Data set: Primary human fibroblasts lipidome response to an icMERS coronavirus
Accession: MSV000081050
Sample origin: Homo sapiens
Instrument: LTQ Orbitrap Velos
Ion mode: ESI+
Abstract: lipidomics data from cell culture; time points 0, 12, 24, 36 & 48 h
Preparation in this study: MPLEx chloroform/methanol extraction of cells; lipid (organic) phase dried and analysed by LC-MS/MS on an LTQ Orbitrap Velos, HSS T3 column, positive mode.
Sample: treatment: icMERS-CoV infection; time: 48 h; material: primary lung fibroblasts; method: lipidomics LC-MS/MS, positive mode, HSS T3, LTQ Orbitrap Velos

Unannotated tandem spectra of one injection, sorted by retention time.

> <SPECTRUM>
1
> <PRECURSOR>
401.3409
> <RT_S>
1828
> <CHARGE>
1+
       mz Abundance
===================
 175.1593         6
 201.2416         4
 257.3056         7
 275.3001         5
 311.3715        19
 365.3798        46
 383.4145       100
 384.3938        13
 393.0017         4

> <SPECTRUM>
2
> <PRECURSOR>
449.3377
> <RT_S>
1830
       mz Abundance
===================
 122.9929         8
 291.2282         6
 295.2392         5
 337.2623        12
 347.3822         6
 385.0518         6
 389.3967        14
 391.4716        20
 393.2171        83
 413.2660        17
 419.4563         5
 421.5172         5
 431.4217       100
 432.2610         6
 433.2422         9

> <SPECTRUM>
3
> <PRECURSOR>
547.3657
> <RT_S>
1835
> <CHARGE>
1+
       mz Abundance
===================
 151.1260         5
 195.2014         9
 213.1392         9
 227.2577         5
 249.1964         5
 263.2544         5
 302.2345         5
 310.0946         6
 365.4152         7
 373.7585         8
 399.4060         6
 419.4165         9
 428.3904        18
 432.5178        13
 442.4424         6
 462.0118         5
 473.5235         6
 487.5456        25
 489.2489        13
 491.2635        11
 492.2563         6
 501.4720        11
 502.6898         9
 511.6775         9
 525.1309         9
 529.5668       100
 530.4376        45
 539.3544        11

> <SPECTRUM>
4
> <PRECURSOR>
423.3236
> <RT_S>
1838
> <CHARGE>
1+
       mz Abundance
===================
 285.0096         4
 349.4211         6
 357.4409         5
 363.2716        15
 367.2927         7
 369.3925         5
 375.4304         9
 381.3121         8
 382.2458         4
 405.4026       100
 406.3640        11
 414.8556        12

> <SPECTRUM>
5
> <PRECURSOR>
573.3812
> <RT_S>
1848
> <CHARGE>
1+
       mz Abundance
===================
 235.2280        15
 292.1599        18
 319.2725        24
 394.4267        15
 403.4534        56
 407.4929        15
 411.1965        18
 426.4236        34
 457.1751        20
 469.5423        25
 474.8537        18
 476.4370        24
 488.4559        17
 492.4902        20
 493.2439        21
 497.3996        18
 511.6665        17
 515.3776        28
 516.1606        22
 528.6006        29
 537.4153        40
 544.6282        24
 545.7560        27
 554.4238        40
 555.5671       100
 556.5279        53
 564.2516        51
 565.5878        20

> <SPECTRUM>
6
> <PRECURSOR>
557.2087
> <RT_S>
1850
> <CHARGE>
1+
       mz Abundance
===================
 183.1244        18
 340.0918        20
 538.4437         6
 539.5265        31
 540.2901       100

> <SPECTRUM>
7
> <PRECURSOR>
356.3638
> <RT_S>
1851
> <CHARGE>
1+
       mz Abundance
===================
  90.0527        42
  97.1064        17
 124.0799        11
 145.0543        10
 202.2008        13
 203.2492         4
 230.0699        15
 233.2531        14
 234.1178         5
 240.2615         8
 251.9500         6
 267.2824         7
 270.3130         7
 271.2468        23
 282.2056         8
 293.2609        15
 296.2024        72
 300.3667        22
 301.1127         6
 306.2053        12
 312.3430        10
 315.3609        11
 319.1833        12
 320.8997        14
 324.3396        24
 339.3085       100
 347.8723        18

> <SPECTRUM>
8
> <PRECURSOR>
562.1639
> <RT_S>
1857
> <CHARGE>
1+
       mz Abundance
===================
 270.2415         5
 274.2167        10
 347.1410         6
 348.1455        10
 349.1469         5
 361.2846       100
 362.2883        26
 379.2934         7
 403.2011        13
 404.2059        44
 405.2072        23
 460.2689        17
 461.2736         7
 516.3381         5

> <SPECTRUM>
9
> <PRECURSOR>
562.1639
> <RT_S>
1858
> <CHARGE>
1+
       mz Abundance
===================
 361.3329        34
 362.4287         5
 515.5771        11
 516.4396       100
 517.4354        87
 543.5659         9
 544.6921        11

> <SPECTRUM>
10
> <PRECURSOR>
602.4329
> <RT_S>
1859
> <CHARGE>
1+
       mz Abundance
===================
 265.2791         9
 317.9365         7
 329.2882        14
 415.3399        23
 417.2866         7
 455.4873         9
 465.7168         8
 485.4911        11
 489.3591        16
 501.7989        18
 503.0459        21
 507.3745         7
 514.4615         7
 515.5411       100
 516.2882         8
 517.4251         9
 518.3892        15
 525.3525        21
 539.6429        19
 542.5159        20
 544.1879         9
 553.3732         6
 555.4810        20
 559.6239         6
 560.5077        13
 583.6932         7
 584.6393        53
 585.5664        34

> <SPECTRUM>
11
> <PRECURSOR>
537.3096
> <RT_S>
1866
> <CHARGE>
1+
       mz Abundance
===================
 235.0804         4
 239.0407         4
 280.9581         8
 282.0339        19
 298.8004         7
 300.0288         6
 339.3202        13
 415.2054         5
 463.3979         6
 474.3312         7
 477.3906        12
 479.1731        16
 501.4939         7
 504.2034        28
 519.4477        49
 520.1966       100
 537.3138        62

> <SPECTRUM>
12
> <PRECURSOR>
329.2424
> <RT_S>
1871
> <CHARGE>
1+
       mz Abundance
===================
 121.0972        10
 133.1098         4
 137.0499         8
 163.1309        17
 171.2134         9
 175.0529        16
 177.0529         6
 183.1412         8
 203.9021         9
 207.2169         9
 217.1197         7
 231.1829         9
 233.1932         8
 247.2654         8
 250.2608         5
 251.0885        57
 252.0461         8
 253.0608        93
 255.2939        29
 273.2332        28
 283.3135         9
 291.0764         6
 294.2779         7
 299.3482         6
 301.3556        16
 311.3694       100
 312.2784        10
 325.1883         8

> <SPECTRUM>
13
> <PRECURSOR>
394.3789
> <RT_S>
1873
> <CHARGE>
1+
       mz Abundance
===================
 137.1799         4
 139.0673         4
 142.0940         6
 148.9105         5
 240.2406        11
 265.9550        11
 268.3037         6
 270.2994         5
 281.2411         6
 282.3088         7
 296.0982         5
 324.3973         7
 328.3388        11
 331.3611         8
 334.2188         7
 335.3804         8
 350.2560         5
 353.1420        13
 363.4264         7
 366.9506         7
 376.3767       100
 377.3083        62

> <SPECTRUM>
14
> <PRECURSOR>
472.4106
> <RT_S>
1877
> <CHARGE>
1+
       mz Abundance
===================
 234.1669         8
 251.2223         6
 329.3056         7
 345.2313        26
 346.1781       100
 398.2401         5
 409.3044         8
 412.2955         7
 414.3015        15
 415.0001         6
 416.3184         4
 417.2742         7
 427.3622        10
 431.2218         4
 437.3741         6
 454.3718        21
 455.3948        38
 456.3690         4

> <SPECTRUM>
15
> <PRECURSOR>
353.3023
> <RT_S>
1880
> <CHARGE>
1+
       mz Abundance
===================
  97.0835         6
 109.0487         7
 111.0367        11
 119.0572         4
 122.9679        11
 125.0320         6
 127.0823         5
 137.0318         4
 139.0408         8
 141.0319         7
 149.0250         7
 151.0717         7
 164.9719         9
 179.0239         5
 191.1143        21
 193.1965        11
 207.0798         7
 211.2450         6
 261.2874         9
 273.1533         6
 281.3500         9
 293.2551         9
 295.2957         6
 297.1726         7
 309.2838        11
 317.3478        53
 335.2760       100
 336.3511        23

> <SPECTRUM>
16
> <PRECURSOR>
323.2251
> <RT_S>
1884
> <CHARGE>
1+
       mz Abundance
===================
  81.0905         5
  83.1032         8
  95.1306         8
  97.0678        10
 109.0797        12
 123.1337         9
 127.1594         6
 135.0414         5
 137.1295        11
 155.0597         7
 165.1043         5
 179.2137         6
 197.2177         9
 211.1378         4
 239.2626        17
 245.2574         6
 247.2227         5
 249.2357         6
 263.2162         8
 267.2495         8
 277.2435        13
 281.2493         6
 287.3077        17
 305.2936       100

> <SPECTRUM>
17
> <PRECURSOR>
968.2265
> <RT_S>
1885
       mz Abundance
===================
 340.0057        38
 355.3069         4
 521.2697         7
 528.4311         5
 550.6266         5
 553.5675         5
 576.3646         6
 581.3334        11
 594.3514       100
 612.3121        63
 616.6885         8
 659.1494        11
 666.0609         4
 684.7051        12
 718.4406         7
 756.8780         4
 784.8811        11
 839.7830         6
 847.3564         7
 866.6376         6
 874.2255        11
 875.7140         5
 882.5676         5
 909.6492         6
 931.8210        20
 950.2864        19
 950.9647         9

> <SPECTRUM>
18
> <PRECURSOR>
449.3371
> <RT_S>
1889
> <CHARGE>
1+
       mz Abundance
===================
 137.0894         4
 258.8224         4
 280.9945         5
 347.7179         4
 371.1890         5
 375.2921         6
 386.3687         8
 387.4736         6
 389.3831        16
 391.3740        12
 403.4455         5
 404.4010         8
 405.3642         5
 408.3212        28
 413.4724         5
 430.2184         6
 431.3625       100
 432.3868         5

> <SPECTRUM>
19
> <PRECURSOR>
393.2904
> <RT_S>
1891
       mz Abundance
===================
 113.0927        29
 114.0678        19
 148.9252        83
 149.9274        74
 150.9464        61
 165.1228         5
 166.9246        18
 167.9903        19
 168.9620        17
 179.1285         4
 262.1893         9
 263.0744        11
 279.0502        19
 280.1152        73
 281.1287       100
 335.3382        28
 352.2560         7
 357.4107         5
 375.3149        63
 376.2967        19

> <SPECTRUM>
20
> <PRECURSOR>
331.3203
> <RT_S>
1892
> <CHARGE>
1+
       mz Abundance
===================
  96.0292        30
  98.9839       100
 111.0735        32
 111.0758        33
 120.1414        28
 153.8709        36
 159.8507        30
 243.8825        27
 262.9556        27
 275.0827        58
 311.1628        30
 313.3633        32

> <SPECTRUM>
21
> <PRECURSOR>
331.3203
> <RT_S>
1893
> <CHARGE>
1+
       mz Abundance
===================
  75.0845        19
  85.1163         7
  89.0123        11
  93.0526       100
 121.0810         6
 163.1388         6
 173.1562         4
 183.0789         5
 195.1985         8
 252.9893        36
 255.0668        25
 275.2397         5
 285.2924         4
 295.2558         5
 313.3078        97

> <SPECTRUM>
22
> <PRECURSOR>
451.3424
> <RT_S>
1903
       mz Abundance
===================
 123.0530         8
 167.0477         4
 211.1775         5
 257.2673         5
 283.1164         6
 319.3171         6
 391.3770        12
 392.3369        20
 406.1251        12
 410.3133        14
 415.3693        11
 419.5113        19
 433.4076       100

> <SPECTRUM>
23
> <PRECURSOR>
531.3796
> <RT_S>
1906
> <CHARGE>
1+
       mz Abundance
===================
 140.1042         5
 292.2016        25
 293.2051         7
 363.1429        27
 363.1631        27
 419.1976       100
 475.2612        29
 512.4195         7
 513.4218         5

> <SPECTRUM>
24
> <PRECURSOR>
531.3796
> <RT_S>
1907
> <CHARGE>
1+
       mz Abundance
===================
 292.2584         5
 419.3145        12
 475.2675       100
 512.5364         6
 513.5575        10

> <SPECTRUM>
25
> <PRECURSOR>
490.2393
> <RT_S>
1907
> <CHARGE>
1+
       mz Abundance
===================
 208.9842         6
 223.9781        10
 224.9787       100
 487.2064         9

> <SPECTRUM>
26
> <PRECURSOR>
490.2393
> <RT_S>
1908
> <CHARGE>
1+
       mz Abundance
===================
 151.1863         4
 187.1168         5
 207.0798        15
 227.2668         6
 253.1635         6
 273.0856         6
 317.2164         5
 323.3359         6
 345.2232         4
 375.4487         5
 377.7256         7
 392.1218        21
 393.3784         4
 417.2850         4
 428.3932         6
 430.2734         6
 431.3466        11
 432.4684        15
 433.5155        16
 435.5263         7
 446.4347         7
 449.3216         7
 455.3169         4
 456.4333         7
 472.5216        11
 473.4345       100
 474.2886        50
 482.7472        23

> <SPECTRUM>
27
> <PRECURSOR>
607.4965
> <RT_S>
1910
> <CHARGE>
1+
       mz Abundance
===================
 323.2615       100
 341.2037        11
 413.3334        20

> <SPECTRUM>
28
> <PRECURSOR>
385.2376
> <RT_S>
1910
       mz Abundance
===================
 189.0911        17
 217.1222        98
 258.8159         7
 270.3154        14
 300.1451         8
 324.3257       100
 325.2313        12
 325.3733         8
 331.2290         8
 362.3843         7
 366.3712        14

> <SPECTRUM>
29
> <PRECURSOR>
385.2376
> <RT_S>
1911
       mz Abundance
===================
 131.1092         6
 159.9899         5
 161.1761         4
 217.0834        39
 241.1283         6
 255.1811         5
 286.1905         4
 311.2276         6
 321.3940         6
 324.3559        60
 325.2880        13
 329.3199        19
 340.0426         5
 343.2505         5
 367.3820       100
 368.3494        11

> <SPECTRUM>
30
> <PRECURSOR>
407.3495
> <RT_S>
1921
       mz Abundance
===================
  96.9907         5
 133.0465         9
 151.1118         6
 168.9395         5
 179.1674         8
 182.9380        12
 235.2097         4
 239.1332        11
 277.0867        17
 295.1167       100
 333.3065         6
 343.3640         5
 347.2590        36
 348.1904         6
 365.4258         5
 389.3611        62
 390.3804        13
 399.1756        12
